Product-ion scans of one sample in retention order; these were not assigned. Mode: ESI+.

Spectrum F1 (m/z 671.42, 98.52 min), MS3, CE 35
mz,intensity
653.646,52
635.211,10
608.640,49
554.142,19
540.314,97
522.451,54
521.780,7
512.510,44
502.661,17
494.257,73
493.275,11
459.407,19
441.206,29
427.229,100
409.286,32
360.303,45
342.054,22
329.385,15
328.205,96
326.146,28
325.486,32
309.875,7
213.134,12

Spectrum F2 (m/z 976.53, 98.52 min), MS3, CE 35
mz,intensity
959.705,7
958.660,77
889.738,5
878.472,8
877.622,23
863.473,50
861.572,5
860.284,16
845.570,36
835.755,14
818.804,5
817.484,37
775.406,5
748.525,25
732.482,20
714.200,6
704.696,6
653.408,100
648.406,5
639.479,48
635.340,14
617.287,22
607.494,17
593.407,5
564.176,6
554.428,30
546.130,11
540.434,7
526.490,12
525.517,5
518.219,15
480.299,7
441.419,6
405.087,12
395.271,7
356.028,13

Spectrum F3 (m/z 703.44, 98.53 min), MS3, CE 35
mz,intensity
685.543,43
667.392,8
657.680,6
586.255,19
572.419,50
568.411,8
554.842,6
554.109,70
536.232,30
527.430,5
526.340,10
509.433,6
508.138,34
477.014,4
473.101,31
459.389,33
455.149,23
441.335,100
437.313,4
427.104,9
423.002,53
414.267,5
413.341,3
396.237,12
395.366,24
378.018,9
360.248,23
342.883,5
328.164,43
326.354,19
313.961,7
295.098,5
263.348,12
244.811,7
229.205,4
226.835,4

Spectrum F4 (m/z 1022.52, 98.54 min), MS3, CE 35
mz,intensity
1004.673,100
994.932,23
976.378,10
935.630,34
923.351,28
919.140,32
909.521,26
891.590,22
881.349,7
873.351,15
863.267,16
833.604,16
828.476,14
808.639,19
793.802,32
776.783,5
766.484,5
760.677,47
732.260,17
699.625,33
685.412,56
679.461,17
663.469,41
653.716,9
645.255,5
591.211,32
582.486,23
572.302,35
564.390,24
552.460,9
536.431,9
535.747,14
466.935,11
459.159,25
437.244,6
359.487,4

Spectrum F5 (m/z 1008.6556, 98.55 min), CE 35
mz,intensity
992.590,30
991.585,78
981.507,7
973.615,5
897.624,8
896.590,22
895.775,10
894.838,7
879.525,9
878.608,27
877.859,12
860.419,7
850.410,18
849.634,6
783.378,5
782.588,6
781.530,12
780.618,5
765.389,11
764.218,7
687.450,17
686.480,100
685.526,70
668.522,22
667.501,10
650.334,8
570.313,8
569.287,18
568.237,10
555.413,9
554.394,6
550.355,6
456.211,8
455.115,6
442.332,8
441.296,11

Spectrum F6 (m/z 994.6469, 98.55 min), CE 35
mz,intensity
976.577,93
966.678,10
958.481,7
948.360,4
881.552,34
877.544,3
863.593,33
862.881,7
845.570,6
835.645,22
834.895,6
766.554,15
750.394,11
685.424,8
683.430,3
671.488,100
657.469,66
653.340,29
639.502,7
635.402,9
582.452,4
568.418,5
554.324,12
540.369,4
536.268,8
526.264,6
522.240,4
512.343,3
494.211,6
455.042,4
441.253,5
427.308,10
413.338,11
409.010,3
395.127,3
342.133,4

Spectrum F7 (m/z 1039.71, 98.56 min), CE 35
mz,intensity
1021.860,89
1021.126,100
1003.023,16
926.341,25
924.535,8
908.325,50
906.508,15
890.419,11
889.591,12
878.159,13
871.391,7
845.852,15
811.643,20
808.733,7
760.639,11
759.550,12
713.443,15
702.378,8
697.285,13
696.140,19
693.095,10
688.659,10
687.186,26
685.215,10
669.475,8
660.673,11
640.627,8
599.353,10
597.453,11
596.313,9
567.397,7
531.565,12
467.508,8
443.537,13
425.516,7
360.227,10

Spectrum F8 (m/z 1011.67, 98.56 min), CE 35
mz,intensity
993.684,83
992.658,50
975.630,7
898.474,17
897.629,17
896.642,12
895.587,6
880.610,25
879.465,33
878.711,12
852.470,8
851.472,17
784.645,6
783.655,7
782.467,10
766.522,7
688.581,51
687.447,100
686.466,71
685.571,27
670.405,8
669.305,19
668.312,8
667.475,6
651.455,12
571.349,7
570.403,14
569.347,8
568.633,10
556.394,7
555.451,8
456.280,9
455.282,6
442.371,7
441.519,7
439.271,7

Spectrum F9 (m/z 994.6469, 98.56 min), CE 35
mz,intensity
977.695,51
976.548,86
966.751,6
958.413,7
882.615,8
881.620,27
864.477,18
863.447,32
845.450,6
836.500,12
835.497,26
768.496,5
767.620,8
766.485,18
750.583,11
732.322,5
686.499,5
685.499,17
672.521,39
671.456,100
667.567,5
658.481,23
657.452,87
654.361,13
653.403,24
639.530,8
635.358,11
582.323,6
554.382,9
526.341,5
522.335,5
480.228,5
441.226,9
427.250,8
413.343,8
409.298,5

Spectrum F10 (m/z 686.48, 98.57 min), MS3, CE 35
mz,intensity
668.595,41
667.601,15
640.739,6
623.327,5
555.563,54
554.963,39
553.879,9
551.032,6
537.219,27
536.280,15
527.322,17
526.243,6
510.327,10
509.307,33
507.982,9
460.341,19
459.269,11
456.271,30
455.190,8
442.264,100
441.256,90
438.472,5
424.159,26
422.827,11
413.398,8
396.113,21
395.226,7
360.075,6
343.257,6
342.063,11
329.299,7
328.302,17
327.322,10
326.132,9
296.217,5
226.969,20

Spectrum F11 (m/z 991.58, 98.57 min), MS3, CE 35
mz,intensity
973.577,65
956.458,10
878.532,23
877.372,26
860.473,100
859.392,25
857.474,7
832.575,30
831.814,15
828.892,9
764.455,5
763.677,14
762.638,27
750.409,5
747.514,13
731.515,7
720.397,8
668.625,92
667.473,15
650.456,17
648.455,8
632.434,10
631.754,24
622.440,8
621.435,6
569.276,17
555.560,7
552.347,11
551.075,7
524.038,10
505.003,5
438.313,9
437.056,11
428.610,7
423.391,5
419.420,9

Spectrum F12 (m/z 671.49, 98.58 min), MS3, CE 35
mz,intensity
653.489,9
635.546,12
608.210,2
572.250,11
540.353,57
536.507,3
522.313,24
495.127,5
494.397,25
477.678,6
459.403,10
441.227,38
427.285,100
409.173,17
397.480,2
395.137,11
381.243,3
360.166,9
342.166,4
328.197,32
314.027,2
312.274,3
283.127,6
266.975,7
255.068,6
245.230,2
228.986,5
213.110,11
201.022,4

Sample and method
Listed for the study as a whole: food metagenome, blank sample
Instrument: LTQ-FT (Thermo Fisher Scientific)
Sample: organism: food metagenome; food: Natto
Dataset: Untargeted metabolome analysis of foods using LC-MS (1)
